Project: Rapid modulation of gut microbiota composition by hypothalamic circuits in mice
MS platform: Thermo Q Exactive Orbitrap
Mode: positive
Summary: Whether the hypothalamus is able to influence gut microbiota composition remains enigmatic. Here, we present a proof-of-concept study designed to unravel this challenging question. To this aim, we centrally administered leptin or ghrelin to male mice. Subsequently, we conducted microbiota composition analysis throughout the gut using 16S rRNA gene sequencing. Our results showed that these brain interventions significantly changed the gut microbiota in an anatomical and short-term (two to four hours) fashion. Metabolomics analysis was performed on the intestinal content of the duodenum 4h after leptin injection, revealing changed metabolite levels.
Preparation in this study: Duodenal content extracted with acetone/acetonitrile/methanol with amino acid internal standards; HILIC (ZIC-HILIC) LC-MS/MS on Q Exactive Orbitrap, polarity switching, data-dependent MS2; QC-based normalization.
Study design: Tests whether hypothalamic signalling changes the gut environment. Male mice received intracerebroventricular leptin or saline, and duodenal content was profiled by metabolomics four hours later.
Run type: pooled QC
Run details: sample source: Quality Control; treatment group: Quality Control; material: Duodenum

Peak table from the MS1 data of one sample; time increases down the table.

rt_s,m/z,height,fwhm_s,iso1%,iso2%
641,79.9958,3.2e5,13,-,-
641,129.1046,2.8e5,83,-,-
641,190.9119,2.4e5,19,-,-
641,140.9948,1.8e5,16,-,-
641,79.9973,1.7e5,13,-,-
641,282.8156,1.4e5,16,-,-
641,216.1230,1.4e5,48,-,-
641,104.0528,1.3e5,51,-,-
641,106.0524,1.2e5,48,-,-
641,364.7795,8.1e4,16,-,-
645,542.7314,1.8e6,13,-,-
645,376.8062,1.6e6,13,-,-
645,132.0656,1.2e6,19,-,-
645,460.7678,1.1e6,13,-,-
645,544.7296,9.7e5,13,-,-
645,626.6926,8.0e5,13,-,-
645,294.8430,4.7e5,13,-,-
645,628.6901,4.4e5,13,-,-
645,205.1183,4.0e5,10,-,-
645,126.9207,3.7e5,19,-,-
645,220.9013,3.6e5,16,-,-
645,710.6538,3.5e5,13,-,-
645,136.9403,3.1e5,13,-,-
645,208.0136,2.3e5,13,-,-
645,280.8182,2.3e5,16,-,-
645,168.9301,2.3e5,13,-,-
645,712.6515,2.3e5,13,-,-
645,196.8572,1.8e5,16,-,-
645,794.6132,1.8e5,13,-,-
645,880.5744,1.6e5,16,-,-
645,191.9823,1.6e5,13,-,-
645,64.0645,1.3e5,13,-,-
645,139.9146,1.3e5,19,-,-
645,154.0263,1.3e5,13,-,-
645,140.0704,8.9e4,42,-,-
648,187.1077,1.7e6,13,-,-
648,210.8821,4.7e5,13,-,-
648,80.0077,2.5e5,16,-,-
648,79.9950,2.3e5,13,-,-
648,79.9837,2.0e5,19,-,-
648,274.8729,1.9e5,13,-,-
648,63.0573,1.8e5,13,-,-
648,189.0172,1.7e5,16,-,-
648,304.8623,1.5e5,13,-,-
651,152.0221,4.0e5,26,-,-
651,206.1174,2.1e5,26,-,-
651,182.1174,1.6e5,45,-,-
651,89.0710,1.6e5,13,-,-
651,106.9505,1.5e5,22,-,-
651,176.1281,1.2e5,16,-,-
654,70.0652,1.2e6,16,-,-
654,121.0646,7.7e5,32,-,-
654,147.0784,3.1e5,23,-,-
654,142.1227,2.1e5,32,-,-
654,348.1762,1.3e5,16,-,-
654,161.1071,1.3e5,23,-,-
654,69.0448,9.8e4,54,-,-
654,151.0581,9.2e4,16,-,-
654,123.0997,8.7e4,42,-,-
657,157.0972,8.0e5,13,-,-
657,83.0631,5.1e5,13,-,-
657,103.0866,4.4e5,16,-,-
657,176.1072,2.7e5,16,-,-
657,155.0688,1.8e5,19,-,-
657,156.1018,1.7e5,26,-,-
657,140.0817,1.3e5,16,-,-
657,209.0920,1.3e5,19,-,-
657,82.0526,9.6e4,16,-,-
657,137.0653,8.7e4,16,-,-
657,124.0764,8.4e4,16,-,-
657,190.0896,8.4e4,19,-,-
657,85.0670,7.9e4,13,-,-
657,124.0588,7.4e4,16,-,-
657,93.0447,7.0e4,16,-,-
661,133.0317,8.4e5,80,-,-
661,105.0423,6.2e5,13,-,-
661,284.1600,4.9e5,16,-,-
661,147.0761,4.0e5,16,-,-
661,114.0550,2.5e5,51,-,-
661,444.2446,1.6e5,23,-,-
661,418.2294,1.4e5,16,-,-
661,166.0932,1.4e5,16,-,-
661,153.0658,1.3e5,57,-,-
661,103.0542,1.2e5,19,-,-
661,190.1265,1.1e5,13,-,-
661,107.0604,8.5e4,16,-,-
661,97.0396,8.2e4,13,-,-
664,215.0694,9.9e5,10,-,-
664,402.2344,8.1e5,16,-,-
664,432.2452,5.0e5,16,-,-
664,203.1389,4.7e5,45,-,-
664,204.1342,2.8e5,38,-,-
664,172.0966,1.2e5,16,-,-
667,215.1389,1.4e6,16,-,-
667,90.0767,6.1e5,13,-,-
667,347.1920,5.2e5,16,-,-
667,502.2615,4.9e5,19,-,-
667,306.1656,3.3e5,19,-,-
670,138.0913,1.6e6,54,-,-
670,64.0160,1.5e6,19,-,-
670,136.0617,1.3e6,57,-,-
670,121.0646,1.2e6,9,-,-
670,180.0865,1.1e6,38,-,-
670,177.1021,9.4e5,22,-,-
670,333.1764,6.5e5,16,-,-
670,388.2184,6.3e5,10,-,-
670,520.5086,5.9e5,57,34,-
670,107.0655,5.0e5,9,-,-
670,160.0756,4.9e5,32,-,-
670,124.0726,4.6e5,19,-,-
670,758.5683,4.4e5,19,-,-
670,314.1704,4.3e5,13,-,-
670,688.1559,3.6e5,16,-,-
670,342.1657,3.3e5,10,-,-
670,199.1077,2.6e5,25,-,-
670,276.1550,2.4e5,16,-,-
670,139.0865,2.2e5,38,-,-
670,117.0676,2.1e5,38,-,-
670,374.2029,2.0e5,29,-,-
670,184.0734,1.8e5,25,-,-
670,288.1551,1.1e5,25,-,-
673,176.1134,1.9e6,83,-,-
673,90.0507,1.8e6,13,-,-
673,145.0969,7.3e5,16,-,-
673,76.0393,6.1e5,35,-,-
673,127.0865,5.7e5,29,-,-
673,242.1576,4.8e5,29,-,-
673,83.0577,4.7e5,35,-,-
673,125.0711,4.1e5,25,-,-
673,201.1233,3.7e5,35,-,-
673,116.1069,3.3e5,51,-,-
673,138.0488,2.8e5,102,-,-
673,109.0760,2.7e5,19,-,-
673,112.0505,2.4e5,51,-,-
673,180.1017,1.8e5,32,-,-
673,317.1813,1.8e5,19,-,-
673,130.1088,1.8e5,48,-,-
673,92.0024,1.6e5,19,-,-
673,78.0671,1.5e5,19,-,-
673,227.1386,1.5e5,25,-,-
673,357.3550,1.5e5,58,-,-
676,264.1427,1.7e6,9,-,-
676,87.0785,1.2e6,9,-,-
676,72.0552,1.2e6,9,-,-
676,115.0502,3.6e5,19,-,-
676,112.0886,3.2e5,16,-,-
676,183.1128,2.4e5,32,-,-
680,122.0964,1.5e6,48,-,-
680,121.0647,1.3e6,10,-,-
680,175.1073,8.1e5,13,-,-
680,132.0878,7.9e5,16,-,-
680,88.1121,5.3e5,48,-,-
680,132.1074,4.5e5,28,-,-
680,160.0966,3.7e5,25,-,-
680,185.1283,3.2e5,25,-,-
680,106.0685,2.9e5,38,-,-
680,141.1022,2.8e5,25,-,-
680,112.0474,2.7e5,54,-,-
680,128.0818,2.0e5,22,-,-
680,233.1492,1.4e5,29,-,-
680,61.0287,1.3e5,38,-,-
683,182.9851,4.0e5,35,-,-
683,407.2280,4.0e5,16,-,-
683,245.1353,3.2e5,13,-,-
686,243.1827,7.8e5,13,-,-
686,188.1280,6.4e5,13,-,-
686,485.3581,3.2e5,16,-,-
686,144.0807,1.5e5,13,-,-
686,136.0756,1.1e5,308,-,-
689,122.0713,1.6e6,13,-,-
689,154.0742,8.9e5,10,-,-
689,173.0920,7.0e5,16,-,-
689,144.0477,6.6e5,13,-,-
689,156.9637,5.5e5,13,-,-
689,119.0833,1.2e5,22,-,-
689,168.0921,1.0e5,26,-,-
692,553.9432,1.5e6,10,-,-
692,118.0610,8.8e5,13,-,-
692,64.0021,7.9e5,13,-,-
692,105.0699,2.5e5,48,-,-
692,164.0293,2.2e5,16,-,-
692,64.0118,1.9e5,16,-,-
692,84.0444,1.7e5,19,-,-
692,140.0818,1.4e5,22,-,-
692,95.0625,1.2e5,19,-,-
692,134.1085,1.0e5,29,-,-
692,148.9354,7.9e4,22,-,-
692,171.1127,7.8e4,38,-,-
696,134.0188,1.7e6,13,-,-
696,510.0117,1.7e6,10,-,-
696,308.9543,1.6e6,19,-,-
696,770.8506,1.5e6,13,-,-
696,199.9906,1.4e6,16,-,-
696,106.0394,1.3e6,19,-,-
696,577.9992,1.3e6,10,-,-
696,376.9418,1.0e6,19,-,-
696,104.9924,1.0e6,19,-,-
696,444.9293,1.0e6,13,-,-
696,65.0130,9.7e5,19,-,-
696,105.0461,8.8e5,19,-,-
